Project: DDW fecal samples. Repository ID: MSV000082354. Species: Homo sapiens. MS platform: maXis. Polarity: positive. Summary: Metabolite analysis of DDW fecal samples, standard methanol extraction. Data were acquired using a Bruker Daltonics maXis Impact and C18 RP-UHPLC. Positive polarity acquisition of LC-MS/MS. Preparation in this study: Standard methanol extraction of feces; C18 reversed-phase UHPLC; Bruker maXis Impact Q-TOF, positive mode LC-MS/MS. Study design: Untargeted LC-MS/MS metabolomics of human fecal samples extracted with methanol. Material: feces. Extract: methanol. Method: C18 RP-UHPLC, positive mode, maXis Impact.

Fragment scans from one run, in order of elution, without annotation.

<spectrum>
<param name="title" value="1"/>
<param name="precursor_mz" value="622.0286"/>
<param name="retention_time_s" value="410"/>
<peaks>
<pt moz="289.9414" h="1"/>
<pt moz="331.9536" h="1"/>
<pt moz="351.9603" h="1"/>
<pt moz="393.9707" h="3"/>
<pt moz="413.9755" h="2"/>
<pt moz="415.9722" h="2"/>
<pt moz="455.9872" h="2"/>
<pt moz="475.9933" h="3"/>
<pt moz="477.9886" h="5"/>
<pt moz="478.9869" h="1"/>
<pt moz="540.0058" h="12"/>
<pt moz="541.0100" h="1"/>
<pt moz="558.0160" h="5"/>
<pt moz="622.0286" h="100"/>
</peaks>
</spectrum>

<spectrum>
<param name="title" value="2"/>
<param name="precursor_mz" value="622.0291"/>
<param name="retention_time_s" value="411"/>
<peaks>
<pt moz="289.9444" h="1"/>
<pt moz="331.9536" h="1"/>
<pt moz="351.9589" h="1"/>
<pt moz="393.9708" h="3"/>
<pt moz="413.9775" h="2"/>
<pt moz="415.9738" h="2"/>
<pt moz="455.9878" h="2"/>
<pt moz="457.9832" h="1"/>
<pt moz="475.9930" h="3"/>
<pt moz="477.9891" h="5"/>
<pt moz="540.0063" h="12"/>
<pt moz="541.0089" h="2"/>
<pt moz="558.0165" h="4"/>
<pt moz="622.0287" h="100"/>
</peaks>
</spectrum>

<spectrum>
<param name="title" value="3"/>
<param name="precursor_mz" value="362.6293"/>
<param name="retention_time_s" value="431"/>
<peaks>
<pt moz="105.0333" h="100"/>
<pt moz="106.0372" h="8"/>
<pt moz="160.9914" h="7"/>
<pt moz="163.0751" h="65"/>
<pt moz="164.0788" h="9"/>
<pt moz="179.0027" h="14"/>
<pt moz="184.0051" h="2"/>
<pt moz="197.0118" h="21"/>
<pt moz="215.0223" h="23"/>
<pt moz="237.0433" h="2"/>
<pt moz="243.0994" h="5"/>
<pt moz="255.0544" h="2"/>
<pt moz="341.0656" h="2"/>
<pt moz="359.0855" h="2"/>
</peaks>
</spectrum>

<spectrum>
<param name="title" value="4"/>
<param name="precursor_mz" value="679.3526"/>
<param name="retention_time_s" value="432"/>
<peaks>
<pt moz="319.1929" h="21"/>
<pt moz="320.1971" h="7"/>
<pt moz="335.2171" h="5"/>
<pt moz="337.1035" h="13"/>
<pt moz="337.2055" h="100"/>
<pt moz="338.2067" h="21"/>
<pt moz="355.2163" h="32"/>
<pt moz="356.2198" h="8"/>
<pt moz="365.1354" h="48"/>
<pt moz="366.1420" h="11"/>
<pt moz="373.2256" h="4"/>
<pt moz="399.1107" h="5"/>
<pt moz="661.3445" h="10"/>
<pt moz="679.3516" h="57"/>
</peaks>
</spectrum>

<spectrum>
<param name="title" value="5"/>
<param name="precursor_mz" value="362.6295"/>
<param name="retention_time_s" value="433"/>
<peaks>
<pt moz="105.0335" h="100"/>
<pt moz="106.0374" h="9"/>
<pt moz="160.9902" h="7"/>
<pt moz="163.0751" h="55"/>
<pt moz="164.0776" h="10"/>
<pt moz="179.0023" h="12"/>
<pt moz="197.0122" h="21"/>
<pt moz="215.0220" h="18"/>
<pt moz="216.0251" h="3"/>
<pt moz="243.0972" h="5"/>
<pt moz="255.0530" h="2"/>
<pt moz="295.0856" h="2"/>
<pt moz="319.0499" h="2"/>
<pt moz="359.0800" h="3"/>
</peaks>
</spectrum>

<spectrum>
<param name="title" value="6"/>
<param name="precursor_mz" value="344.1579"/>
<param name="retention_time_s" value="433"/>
<peaks>
<pt moz="105.0336" h="100"/>
<pt moz="106.0368" h="9"/>
<pt moz="163.0753" h="86"/>
<pt moz="164.0786" h="10"/>
</peaks>
</spectrum>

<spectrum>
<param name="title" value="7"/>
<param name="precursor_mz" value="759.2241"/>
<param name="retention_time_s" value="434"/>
<peaks>
<pt moz="163.0752" h="13"/>
<pt moz="215.0211" h="4"/>
<pt moz="319.0483" h="4"/>
<pt moz="381.1010" h="9"/>
<pt moz="399.1109" h="41"/>
<pt moz="400.1152" h="7"/>
<pt moz="417.0782" h="21"/>
<pt moz="418.0786" h="7"/>
<pt moz="419.0783" h="8"/>
<pt moz="421.2342" h="9"/>
<pt moz="435.0882" h="100"/>
<pt moz="436.0920" h="24"/>
<pt moz="437.0846" h="30"/>
<pt moz="438.0854" h="6"/>
</peaks>
</spectrum>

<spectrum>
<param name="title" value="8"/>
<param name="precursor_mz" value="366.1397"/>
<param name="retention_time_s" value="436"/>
<peaks>
<pt moz="105.0334" h="33"/>
<pt moz="106.0340" h="3"/>
<pt moz="163.0752" h="12"/>
<pt moz="197.0137" h="2"/>
<pt moz="219.0135" h="2"/>
<pt moz="243.0983" h="35"/>
<pt moz="244.1030" h="7"/>
<pt moz="366.1394" h="100"/>
</peaks>
</spectrum>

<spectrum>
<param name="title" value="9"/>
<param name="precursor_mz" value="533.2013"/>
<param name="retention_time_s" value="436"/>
<peaks>
<pt moz="105.0338" h="81"/>
<pt moz="163.0753" h="100"/>
<pt moz="164.0788" h="17"/>
<pt moz="197.0113" h="16"/>
<pt moz="215.0229" h="14"/>
<pt moz="301.1089" h="33"/>
<pt moz="319.0507" h="18"/>
<pt moz="362.1278" h="51"/>
<pt moz="381.1007" h="29"/>
<pt moz="399.1110" h="68"/>
<pt moz="400.1117" h="13"/>
<pt moz="503.1395" h="89"/>
<pt moz="504.1414" h="35"/>
<pt moz="521.1490" h="44"/>
</peaks>
</spectrum>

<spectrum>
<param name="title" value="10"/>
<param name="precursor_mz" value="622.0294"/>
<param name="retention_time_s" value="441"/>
<peaks>
<pt moz="321.2400" h="11"/>
<pt moz="322.2440" h="3"/>
<pt moz="331.9528" h="2"/>
<pt moz="351.9608" h="1"/>
<pt moz="393.9697" h="3"/>
<pt moz="413.9765" h="2"/>
<pt moz="415.9720" h="2"/>
<pt moz="455.9878" h="2"/>
<pt moz="475.9933" h="3"/>
<pt moz="477.9901" h="5"/>
<pt moz="540.0058" h="12"/>
<pt moz="541.0083" h="1"/>
<pt moz="558.0167" h="4"/>
<pt moz="622.0294" h="100"/>
</peaks>
</spectrum>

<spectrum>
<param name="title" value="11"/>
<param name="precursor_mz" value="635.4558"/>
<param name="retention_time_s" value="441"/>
<peaks>
<pt moz="319.1954" h="19"/>
<pt moz="320.1970" h="3"/>
<pt moz="335.1237" h="5"/>
<pt moz="335.1651" h="3"/>
<pt moz="337.1033" h="13"/>
<pt moz="337.2055" h="100"/>
<pt moz="338.1118" h="3"/>
<pt moz="338.2095" h="23"/>
<pt moz="339.1963" h="3"/>
<pt moz="355.2160" h="33"/>
<pt moz="356.2176" h="6"/>
<pt moz="365.1330" h="3"/>
<pt moz="373.2251" h="10"/>
<pt moz="633.4130" h="6"/>
</peaks>
</spectrum>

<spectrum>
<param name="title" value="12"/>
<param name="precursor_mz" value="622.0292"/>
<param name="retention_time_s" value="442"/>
<peaks>
<pt moz="321.2403" h="4"/>
<pt moz="322.2453" h="1"/>
<pt moz="331.9536" h="1"/>
<pt moz="351.9602" h="1"/>
<pt moz="393.9710" h="2"/>
<pt moz="413.9787" h="2"/>
<pt moz="415.9724" h="2"/>
<pt moz="455.9867" h="2"/>
<pt moz="475.9944" h="3"/>
<pt moz="477.9890" h="5"/>
<pt moz="540.0057" h="12"/>
<pt moz="541.0107" h="1"/>
<pt moz="558.0157" h="4"/>
<pt moz="622.0291" h="100"/>
</peaks>
</spectrum>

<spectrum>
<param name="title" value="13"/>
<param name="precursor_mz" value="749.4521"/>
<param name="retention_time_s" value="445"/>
<peaks>
<pt moz="133.0862" h="5"/>
<pt moz="144.0688" h="2"/>
<pt moz="149.1308" h="2"/>
<pt moz="177.1141" h="2"/>
<pt moz="247.2039" h="2"/>
<pt moz="319.1941" h="2"/>
<pt moz="337.2102" h="5"/>
<pt moz="359.2932" h="12"/>
<pt moz="371.1640" h="5"/>
<pt moz="746.4417" h="3"/>
<pt moz="746.9384" h="4"/>
<pt moz="747.4294" h="3"/>
<pt moz="749.4483" h="100"/>
</peaks>
</spectrum>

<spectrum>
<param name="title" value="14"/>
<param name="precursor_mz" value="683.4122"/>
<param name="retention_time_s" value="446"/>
<peaks>
<pt moz="89.0592" h="2"/>
<pt moz="133.0833" h="4"/>
<pt moz="149.0966" h="2"/>
<pt moz="177.1148" h="2"/>
<pt moz="247.2085" h="2"/>
<pt moz="291.2329" h="2"/>
<pt moz="341.2657" h="1"/>
<pt moz="407.1971" h="1"/>
<pt moz="451.2267" h="1"/>
<pt moz="680.3988" h="4"/>
<pt moz="680.9009" h="3"/>
<pt moz="681.4077" h="1"/>
<pt moz="681.8981" h="1"/>
<pt moz="683.4088" h="100"/>
</peaks>
</spectrum>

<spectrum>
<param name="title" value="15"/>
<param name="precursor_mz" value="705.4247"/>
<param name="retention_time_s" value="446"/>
<peaks>
<pt moz="133.0847" h="5"/>
<pt moz="144.0793" h="3"/>
<pt moz="177.1137" h="2"/>
<pt moz="247.2076" h="3"/>
<pt moz="365.1357" h="7"/>
<pt moz="423.2016" h="2"/>
<pt moz="644.0110" h="3"/>
<pt moz="702.4148" h="7"/>
<pt moz="702.9185" h="3"/>
<pt moz="703.4375" h="3"/>
<pt moz="705.4212" h="100"/>
</peaks>
</spectrum>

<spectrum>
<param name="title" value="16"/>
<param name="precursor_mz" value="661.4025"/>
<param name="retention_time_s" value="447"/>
<peaks>
<pt moz="89.0593" h="1"/>
<pt moz="124.0803" h="2"/>
<pt moz="133.0861" h="5"/>
<pt moz="135.0790" h="1"/>
<pt moz="165.0884" h="1"/>
<pt moz="166.0896" h="2"/>
<pt moz="177.1127" h="3"/>
<pt moz="247.2034" h="2"/>
<pt moz="261.1142" h="2"/>
<pt moz="291.2330" h="2"/>
<pt moz="365.1363" h="2"/>
<pt moz="658.3873" h="6"/>
<pt moz="658.8832" h="3"/>
<pt moz="661.3959" h="100"/>
</peaks>
</spectrum>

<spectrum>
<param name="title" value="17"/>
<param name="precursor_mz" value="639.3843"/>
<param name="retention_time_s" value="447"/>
<peaks>
<pt moz="89.0600" h="1"/>
<pt moz="102.0679" h="1"/>
<pt moz="121.0650" h="1"/>
<pt moz="133.0836" h="4"/>
<pt moz="155.0986" h="1"/>
<pt moz="177.1118" h="1"/>
<pt moz="247.2049" h="2"/>
<pt moz="337.1040" h="1"/>
<pt moz="365.1352" h="2"/>
<pt moz="451.2295" h="1"/>
<pt moz="636.3764" h="4"/>
<pt moz="636.8727" h="5"/>
<pt moz="637.3705" h="2"/>
<pt moz="639.3824" h="100"/>
</peaks>
</spectrum>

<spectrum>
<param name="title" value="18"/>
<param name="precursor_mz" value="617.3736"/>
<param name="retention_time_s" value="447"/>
<peaks>
<pt moz="289.9418" h="4"/>
<pt moz="319.2260" h="5"/>
<pt moz="331.9540" h="6"/>
<pt moz="351.9612" h="4"/>
<pt moz="393.9708" h="11"/>
<pt moz="413.9765" h="8"/>
<pt moz="415.9731" h="8"/>
<pt moz="455.9885" h="11"/>
<pt moz="475.9920" h="10"/>
<pt moz="477.9898" h="19"/>
<pt moz="540.0054" h="46"/>
<pt moz="558.0172" h="17"/>
<pt moz="614.3593" h="5"/>
<pt moz="617.3698" h="100"/>
</peaks>
</spectrum>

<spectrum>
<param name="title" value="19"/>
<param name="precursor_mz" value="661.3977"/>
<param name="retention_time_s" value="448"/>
<peaks>
<pt moz="133.0875" h="5"/>
<pt moz="188.1025" h="2"/>
<pt moz="247.2112" h="4"/>
<pt moz="291.2323" h="2"/>
<pt moz="365.1372" h="14"/>
<pt moz="366.1414" h="3"/>
<pt moz="658.3846" h="5"/>
<pt moz="658.8873" h="6"/>
<pt moz="659.4032" h="2"/>
<pt moz="661.3945" h="100"/>
</peaks>
</spectrum>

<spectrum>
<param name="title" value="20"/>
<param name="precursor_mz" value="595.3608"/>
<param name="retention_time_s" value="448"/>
<peaks>
<pt moz="121.0633" h="3"/>
<pt moz="133.0882" h="2"/>
<pt moz="177.1140" h="2"/>
<pt moz="247.2035" h="4"/>
<pt moz="297.2410" h="3"/>
<pt moz="298.2451" h="3"/>
<pt moz="408.2141" h="2"/>
<pt moz="427.2007" h="2"/>
<pt moz="451.2256" h="2"/>
<pt moz="592.3441" h="7"/>
<pt moz="592.8494" h="4"/>
<pt moz="593.3502" h="4"/>
<pt moz="593.8593" h="2"/>
<pt moz="595.3569" h="100"/>
</peaks>
</spectrum>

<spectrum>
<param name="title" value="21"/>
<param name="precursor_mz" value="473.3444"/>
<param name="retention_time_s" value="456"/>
<peaks>
<pt moz="371.2124" h="5"/>
<pt moz="473.3461" h="100"/>
</peaks>
</spectrum>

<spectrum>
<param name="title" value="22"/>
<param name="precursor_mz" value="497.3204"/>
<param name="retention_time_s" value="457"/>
<peaks>
<pt moz="353.1904" h="6"/>
<pt moz="357.2322" h="6"/>
<pt moz="371.2140" h="6"/>
<pt moz="494.3119" h="14"/>
<pt moz="494.8142" h="13"/>
<pt moz="495.3139" h="8"/>
<pt moz="497.3210" h="100"/>
</peaks>
</spectrum>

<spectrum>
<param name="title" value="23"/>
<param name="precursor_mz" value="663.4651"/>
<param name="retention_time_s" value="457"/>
<peaks>
<pt moz="319.2248" h="4"/>
<pt moz="353.2027" h="2"/>
<pt moz="365.1343" h="25"/>
<pt moz="366.1389" h="3"/>
<pt moz="367.2653" h="2"/>
<pt moz="368.2687" h="2"/>
<pt moz="369.2625" h="2"/>
<pt moz="661.3970" h="4"/>
<pt moz="661.4503" h="14"/>
<pt moz="661.8916" h="2"/>
<pt moz="663.4664" h="100"/>
</peaks>
</spectrum>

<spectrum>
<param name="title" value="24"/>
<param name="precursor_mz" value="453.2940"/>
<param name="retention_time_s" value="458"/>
<peaks>
<pt moz="173.1325" h="12"/>
<pt moz="339.2255" h="11"/>
<pt moz="369.1772" h="8"/>
<pt moz="371.2110" h="15"/>
<pt moz="450.2871" h="15"/>
<pt moz="450.7863" h="25"/>
<pt moz="451.2914" h="16"/>
<pt moz="453.2943" h="100"/>
</peaks>
</spectrum>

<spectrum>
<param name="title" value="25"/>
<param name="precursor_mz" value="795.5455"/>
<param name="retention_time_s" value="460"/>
<peaks>
<pt moz="85.0991" h="1"/>
<pt moz="602.0165" h="1"/>
<pt moz="606.5587" h="2"/>
<pt moz="607.5587" h="3"/>
<pt moz="729.9329" h="2"/>
<pt moz="793.5375" h="2"/>
<pt moz="795.5443" h="100"/>
</peaks>
</spectrum>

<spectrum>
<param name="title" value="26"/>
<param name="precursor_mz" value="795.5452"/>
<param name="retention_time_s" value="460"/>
<peaks>
<pt moz="540.0062" h="1"/>
<pt moz="606.5532" h="2"/>
<pt moz="607.5590" h="3"/>
<pt moz="729.9456" h="1"/>
<pt moz="793.5245" h="1"/>
<pt moz="795.5449" h="100"/>
</peaks>
</spectrum>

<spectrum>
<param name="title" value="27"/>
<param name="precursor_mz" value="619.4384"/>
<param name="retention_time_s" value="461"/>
<peaks>
<pt moz="331.9539" h="5"/>
<pt moz="351.9598" h="5"/>
<pt moz="393.9714" h="14"/>
<pt moz="413.9778" h="7"/>
<pt moz="415.9734" h="8"/>
<pt moz="455.9895" h="9"/>
<pt moz="457.9805" h="5"/>
<pt moz="475.9933" h="13"/>
<pt moz="477.9889" h="21"/>
<pt moz="540.0057" h="56"/>
<pt moz="541.0090" h="3"/>
<pt moz="558.0159" h="23"/>
<pt moz="617.4228" h="6"/>
<pt moz="619.4391" h="100"/>
</peaks>
</spectrum>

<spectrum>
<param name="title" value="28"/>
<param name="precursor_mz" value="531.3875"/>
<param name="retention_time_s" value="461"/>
<peaks>
<pt moz="233.0727" h="1"/>
<pt moz="251.0789" h="1"/>
<pt moz="529.2987" h="1"/>
<pt moz="529.3727" h="11"/>
<pt moz="531.3871" h="100"/>
</peaks>
</spectrum>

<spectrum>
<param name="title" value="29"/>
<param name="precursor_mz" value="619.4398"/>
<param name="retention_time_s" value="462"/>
<peaks>
<pt moz="289.9435" h="2"/>
<pt moz="331.9533" h="3"/>
<pt moz="351.9602" h="4"/>
<pt moz="393.9697" h="8"/>
<pt moz="413.9778" h="5"/>
<pt moz="415.9720" h="4"/>
<pt moz="455.9875" h="7"/>
<pt moz="475.9938" h="7"/>
<pt moz="477.9885" h="15"/>
<pt moz="540.0063" h="38"/>
<pt moz="541.0103" h="3"/>
<pt moz="558.0179" h="15"/>
<pt moz="617.4205" h="2"/>
<pt moz="619.4401" h="100"/>
</peaks>
</spectrum>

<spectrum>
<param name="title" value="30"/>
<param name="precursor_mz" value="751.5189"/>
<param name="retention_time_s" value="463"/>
<peaks>
<pt moz="749.4721" h="1"/>
<pt moz="749.5115" h="1"/>
<pt moz="751.5184" h="100"/>
</peaks>
</spectrum>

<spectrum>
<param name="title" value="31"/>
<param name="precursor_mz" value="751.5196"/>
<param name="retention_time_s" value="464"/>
<peaks>
<pt moz="748.4517" h="1"/>
<pt moz="749.4704" h="1"/>
<pt moz="751.5182" h="100"/>
</peaks>
</spectrum>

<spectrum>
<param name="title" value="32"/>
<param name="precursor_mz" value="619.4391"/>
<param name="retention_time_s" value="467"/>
<peaks>
<pt moz="289.9441" h="1"/>
<pt moz="331.9565" h="2"/>
<pt moz="351.9592" h="2"/>
<pt moz="393.9715" h="4"/>
<pt moz="395.9690" h="1"/>
<pt moz="413.9765" h="3"/>
<pt moz="415.9737" h="3"/>
<pt moz="455.9865" h="4"/>
<pt moz="475.9929" h="4"/>
<pt moz="477.9897" h="8"/>
<pt moz="540.0069" h="19"/>
<pt moz="541.0074" h="1"/>
<pt moz="558.0162" h="7"/>
<pt moz="619.4394" h="100"/>
</peaks>
</spectrum>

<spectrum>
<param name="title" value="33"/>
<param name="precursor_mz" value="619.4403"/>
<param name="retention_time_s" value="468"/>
<peaks>
<pt moz="289.9454" h="1"/>
<pt moz="321.2399" h="12"/>
<pt moz="322.2445" h="3"/>
<pt moz="331.9540" h="2"/>
<pt moz="351.9597" h="2"/>
<pt moz="393.9714" h="4"/>
<pt moz="413.9774" h="3"/>
<pt moz="415.9734" h="3"/>
<pt moz="455.9875" h="4"/>
<pt moz="475.9941" h="5"/>
<pt moz="477.9897" h="8"/>
<pt moz="540.0071" h="20"/>
<pt moz="558.0157" h="6"/>
<pt moz="619.4396" h="100"/>
</peaks>
</spectrum>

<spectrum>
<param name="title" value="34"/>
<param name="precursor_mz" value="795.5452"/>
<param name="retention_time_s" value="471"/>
<peaks>
<pt moz="501.2575" h="1"/>
<pt moz="606.5594" h="1"/>
<pt moz="607.5554" h="1"/>
<pt moz="795.5439" h="100"/>
</peaks>
</spectrum>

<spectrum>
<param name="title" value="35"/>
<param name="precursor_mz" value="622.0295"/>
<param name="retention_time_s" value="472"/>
<peaks>
<pt moz="325.1978" h="3"/>
<pt moz="331.9563" h="1"/>
<pt moz="393.9706" h="3"/>
<pt moz="413.9776" h="2"/>
<pt moz="415.9733" h="2"/>
<pt moz="455.9875" h="2"/>
<pt moz="475.9952" h="3"/>
<pt moz="477.9876" h="5"/>
<pt moz="540.0057" h="11"/>
<pt moz="541.0099" h="1"/>
<pt moz="558.0157" h="4"/>
<pt moz="619.4399" h="45"/>
<pt moz="620.4439" h="18"/>
<pt moz="622.0297" h="100"/>
</peaks>
</spectrum>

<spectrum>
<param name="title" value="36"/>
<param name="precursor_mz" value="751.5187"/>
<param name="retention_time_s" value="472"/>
<peaks>
<pt moz="751.5177" h="100"/>
</peaks>
</spectrum>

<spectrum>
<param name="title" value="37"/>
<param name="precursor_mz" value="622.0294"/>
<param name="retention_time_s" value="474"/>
<peaks>
<pt moz="325.1988" h="11"/>
<pt moz="393.9693" h="3"/>
<pt moz="413.9777" h="2"/>
<pt moz="415.9722" h="1"/>
<pt moz="455.9890" h="2"/>
<pt moz="475.9955" h="2"/>
<pt moz="477.9891" h="4"/>
<pt moz="540.0063" h="10"/>
<pt moz="541.0093" h="1"/>
<pt moz="558.0156" h="4"/>
<pt moz="619.4396" h="100"/>
<pt moz="620.4432" h="40"/>
<pt moz="622.0293" h="99"/>
</peaks>
</spectrum>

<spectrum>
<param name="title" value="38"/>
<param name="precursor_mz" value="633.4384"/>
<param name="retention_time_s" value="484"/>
<peaks>
<pt moz="574.3366" h="32"/>
<pt moz="631.4176" h="100"/>
</peaks>
</spectrum>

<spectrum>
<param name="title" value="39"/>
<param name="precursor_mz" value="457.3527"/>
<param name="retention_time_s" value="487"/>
<peaks>
<pt moz="311.2566" h="7"/>
<pt moz="317.1781" h="4"/>
<pt moz="455.3355" h="4"/>
<pt moz="457.3501" h="100"/>
</peaks>
</spectrum>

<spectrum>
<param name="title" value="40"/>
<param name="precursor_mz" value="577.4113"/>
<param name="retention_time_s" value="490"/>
<peaks>
<pt moz="81.0717" h="2"/>
<pt moz="285.1727" h="2"/>
<pt moz="303.1848" h="8"/>
<pt moz="304.1877" h="1"/>
<pt moz="379.3394" h="1"/>
<pt moz="397.3474" h="100"/>
<pt moz="398.3507" h="33"/>
<pt moz="399.3545" h="5"/>
<pt moz="415.3609" h="3"/>
<pt moz="575.4143" h="57"/>
<pt moz="577.4144" h="4"/>
</peaks>
</spectrum>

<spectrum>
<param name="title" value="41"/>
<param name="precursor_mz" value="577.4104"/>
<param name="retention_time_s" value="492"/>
<peaks>
<pt moz="285.1783" h="2"/>
<pt moz="303.1838" h="5"/>
<pt moz="397.3476" h="100"/>
<pt moz="398.3521" h="35"/>
<pt moz="399.3578" h="7"/>
<pt moz="415.3645" h="3"/>
<pt moz="416.3743" h="2"/>
<pt moz="575.4134" h="88"/>
<pt moz="577.4156" h="7"/>
</peaks>
</spectrum>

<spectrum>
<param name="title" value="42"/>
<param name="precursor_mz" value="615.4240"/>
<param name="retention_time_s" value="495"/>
<peaks>
<pt moz="395.3615" h="4"/>
<pt moz="613.4160" h="3"/>
<pt moz="615.4242" h="100"/>
</peaks>
</spectrum>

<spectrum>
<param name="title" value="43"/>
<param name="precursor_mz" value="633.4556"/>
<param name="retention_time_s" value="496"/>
<peaks>
<pt moz="631.4180" h="12"/>
<pt moz="633.4552" h="100"/>
</peaks>
</spectrum>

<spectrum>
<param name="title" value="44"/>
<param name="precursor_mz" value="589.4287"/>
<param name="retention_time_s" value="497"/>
<peaks>
<pt moz="409.3496" h="14"/>
<pt moz="410.3517" h="2"/>
<pt moz="411.3634" h="2"/>
<pt moz="427.3561" h="2"/>
<pt moz="558.0134" h="3"/>
<pt moz="587.4202" h="2"/>
<pt moz="589.4297" h="100"/>
</peaks>
</spectrum>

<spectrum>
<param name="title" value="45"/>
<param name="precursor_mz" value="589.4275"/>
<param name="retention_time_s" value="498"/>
<peaks>
<pt moz="409.3477" h="37"/>
<pt moz="410.3509" h="10"/>
<pt moz="411.3599" h="5"/>
<pt moz="558.0218" h="2"/>
<pt moz="589.4305" h="100"/>
</peaks>
</spectrum>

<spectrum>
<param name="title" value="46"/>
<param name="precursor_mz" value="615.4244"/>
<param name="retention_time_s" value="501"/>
<peaks>
<pt moz="215.1302" h="2"/>
<pt moz="365.1365" h="2"/>
<pt moz="395.3667" h="3"/>
<pt moz="558.0151" h="2"/>
<pt moz="613.4291" h="3"/>
<pt moz="615.4235" h="100"/>
</peaks>
</spectrum>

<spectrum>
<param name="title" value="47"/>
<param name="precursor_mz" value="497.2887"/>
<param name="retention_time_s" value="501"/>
<peaks>
<pt moz="154.0871" h="2"/>
<pt moz="155.0109" h="2"/>
<pt moz="477.3316" h="3"/>
<pt moz="478.3330" h="2"/>
<pt moz="495.3460" h="7"/>
<pt moz="497.2878" h="100"/>
</peaks>
</spectrum>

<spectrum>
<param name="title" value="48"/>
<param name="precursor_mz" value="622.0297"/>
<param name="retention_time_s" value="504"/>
<peaks>
<pt moz="289.9427" h="1"/>
<pt moz="331.9530" h="2"/>
<pt moz="351.9605" h="1"/>
<pt moz="393.9711" h="3"/>
<pt moz="413.9776" h="2"/>
<pt moz="415.9731" h="2"/>
<pt moz="455.9872" h="2"/>
<pt moz="457.9817" h="1"/>
<pt moz="475.9951" h="3"/>
<pt moz="477.9887" h="5"/>
<pt moz="540.0070" h="12"/>
<pt moz="541.0109" h="1"/>
<pt moz="558.0168" h="5"/>
<pt moz="622.0294" h="100"/>
</peaks>
</spectrum>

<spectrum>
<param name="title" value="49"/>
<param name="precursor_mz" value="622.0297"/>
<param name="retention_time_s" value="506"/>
<peaks>
<pt moz="289.9425" h="1"/>
<pt moz="331.9539" h="1"/>
<pt moz="351.9610" h="1"/>
<pt moz="353.9514" h="1"/>
<pt moz="393.9716" h="3"/>
<pt moz="413.9779" h="2"/>
<pt moz="415.9731" h="1"/>
<pt moz="455.9855" h="2"/>
<pt moz="475.9946" h="3"/>
<pt moz="477.9899" h="5"/>
<pt moz="540.0063" h="11"/>
<pt moz="541.0081" h="2"/>
<pt moz="558.0164" h="4"/>
<pt moz="622.0292" h="100"/>
</peaks>
</spectrum>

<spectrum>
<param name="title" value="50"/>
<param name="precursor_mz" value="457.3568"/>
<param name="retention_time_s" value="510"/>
<peaks>
<pt moz="161.1279" h="4"/>
<pt moz="173.1338" h="3"/>
<pt moz="175.1481" h="5"/>
<pt moz="189.1633" h="4"/>
<pt moz="283.2044" h="4"/>
<pt moz="403.3452" h="4"/>
<pt moz="421.3468" h="35"/>
<pt moz="422.3487" h="10"/>
<pt moz="437.3418" h="16"/>
<pt moz="438.3410" h="7"/>
<pt moz="439.3566" h="14"/>
<pt moz="440.3631" h="5"/>
<pt moz="455.3524" h="100"/>
<pt moz="457.3536" h="23"/>
</peaks>
</spectrum>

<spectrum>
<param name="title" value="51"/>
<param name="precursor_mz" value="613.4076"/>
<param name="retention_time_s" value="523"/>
<peaks>
<pt moz="283.2656" h="5"/>
<pt moz="317.1733" h="5"/>
<pt moz="610.3448" h="4"/>
<pt moz="611.4129" h="5"/>
<pt moz="613.4087" h="100"/>
</peaks>
</spectrum>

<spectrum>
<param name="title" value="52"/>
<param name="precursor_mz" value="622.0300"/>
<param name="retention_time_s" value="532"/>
<peaks>
<pt moz="289.9435" h="1"/>
<pt moz="331.9532" h="2"/>
<pt moz="351.9599" h="1"/>
<pt moz="393.9706" h="3"/>
<pt moz="413.9783" h="2"/>
<pt moz="415.9735" h="2"/>
<pt moz="455.9867" h="2"/>
<pt moz="475.9942" h="2"/>
<pt moz="477.9898" h="5"/>
<pt moz="478.9890" h="1"/>
<pt moz="540.0067" h="12"/>
<pt moz="541.0101" h="1"/>
<pt moz="558.0167" h="5"/>
<pt moz="622.0297" h="100"/>
</peaks>
</spectrum>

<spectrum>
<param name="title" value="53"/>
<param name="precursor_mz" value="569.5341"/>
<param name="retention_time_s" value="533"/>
<peaks>
<pt moz="117.0756" h="5"/>
<pt moz="131.0886" h="6"/>
<pt moz="299.2406" h="4"/>
<pt moz="313.2990" h="4"/>
<pt moz="317.2496" h="7"/>
<pt moz="331.3005" h="5"/>
<pt moz="551.5196" h="5"/>
<pt moz="567.3940" h="6"/>
<pt moz="569.5345" h="100"/>
</peaks>
</spectrum>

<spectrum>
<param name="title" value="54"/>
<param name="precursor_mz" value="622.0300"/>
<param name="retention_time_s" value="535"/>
<peaks>
<pt moz="289.9414" h="1"/>
<pt moz="331.9559" h="1"/>
<pt moz="351.9606" h="1"/>
<pt moz="393.9707" h="3"/>
<pt moz="413.9784" h="2"/>
<pt moz="415.9746" h="2"/>
<pt moz="455.9894" h="2"/>
<pt moz="457.9844" h="1"/>
<pt moz="475.9953" h="3"/>
<pt moz="477.9902" h="5"/>
<pt moz="540.0074" h="12"/>
<pt moz="541.0093" h="2"/>
<pt moz="558.0166" h="4"/>
<pt moz="622.0302" h="100"/>
</peaks>
</spectrum>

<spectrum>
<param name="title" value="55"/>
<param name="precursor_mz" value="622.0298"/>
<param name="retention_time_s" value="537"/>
<peaks>
<pt moz="289.9434" h="1"/>
<pt moz="331.9551" h="1"/>
<pt moz="351.9604" h="1"/>
<pt moz="393.9711" h="3"/>
<pt moz="413.9776" h="2"/>
<pt moz="415.9742" h="2"/>
<pt moz="455.9887" h="2"/>
<pt moz="457.9827" h="1"/>
<pt moz="475.9930" h="3"/>
<pt moz="477.9886" h="5"/>
<pt moz="540.0073" h="12"/>
<pt moz="541.0090" h="2"/>
<pt moz="558.0174" h="4"/>
<pt moz="622.0300" h="100"/>
</peaks>
</spectrum>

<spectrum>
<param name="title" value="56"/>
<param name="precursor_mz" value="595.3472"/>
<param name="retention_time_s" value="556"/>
<peaks>
<pt moz="135.1156" h="4"/>
<pt moz="539.2869" h="11"/>
<pt moz="592.4077" h="5"/>
<pt moz="593.3258" h="7"/>
<pt moz="593.4001" h="6"/>
<pt moz="595.3470" h="100"/>
</peaks>
</spectrum>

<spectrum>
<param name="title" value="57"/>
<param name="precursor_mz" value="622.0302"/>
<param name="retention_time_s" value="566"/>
<peaks>
<pt moz="290.9240" h="1"/>
<pt moz="331.9528" h="1"/>
<pt moz="351.9597" h="1"/>
<pt moz="393.9713" h="2"/>
<pt moz="413.9789" h="2"/>
<pt moz="415.9734" h="2"/>
<pt moz="455.9892" h="2"/>
<pt moz="457.9851" h="1"/>
<pt moz="475.9943" h="2"/>
<pt moz="477.9898" h="5"/>
<pt moz="540.0073" h="12"/>
<pt moz="541.0098" h="1"/>
<pt moz="558.0186" h="4"/>
<pt moz="622.0303" h="100"/>
</peaks>
</spectrum>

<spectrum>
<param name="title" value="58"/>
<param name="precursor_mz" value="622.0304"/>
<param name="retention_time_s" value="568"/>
<peaks>
<pt moz="289.9432" h="1"/>
<pt moz="331.9549" h="1"/>
<pt moz="351.9606" h="1"/>
<pt moz="393.9720" h="3"/>
<pt moz="413.9775" h="2"/>
<pt moz="415.9724" h="2"/>
<pt moz="455.9894" h="3"/>
<pt moz="457.9862" h="1"/>
<pt moz="475.9945" h="3"/>
<pt moz="477.9899" h="5"/>
<pt moz="540.0074" h="13"/>
<pt moz="541.0086" h="2"/>
<pt moz="558.0175" h="5"/>
<pt moz="622.0300" h="100"/>
</peaks>
</spectrum>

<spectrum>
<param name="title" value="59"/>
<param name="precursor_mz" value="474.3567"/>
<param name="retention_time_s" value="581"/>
<peaks>
<pt moz="362.2322" h="20"/>
<pt moz="413.2655" h="10"/>
<pt moz="474.3555" h="100"/>
</peaks>
</spectrum>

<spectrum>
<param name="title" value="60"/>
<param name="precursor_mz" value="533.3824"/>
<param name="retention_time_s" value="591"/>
<peaks>
<pt moz="249.1105" h="3"/>
<pt moz="282.2816" h="3"/>
<pt moz="411.3645" h="3"/>
<pt moz="531.3857" h="3"/>
<pt moz="533.3833" h="100"/>
</peaks>
</spectrum>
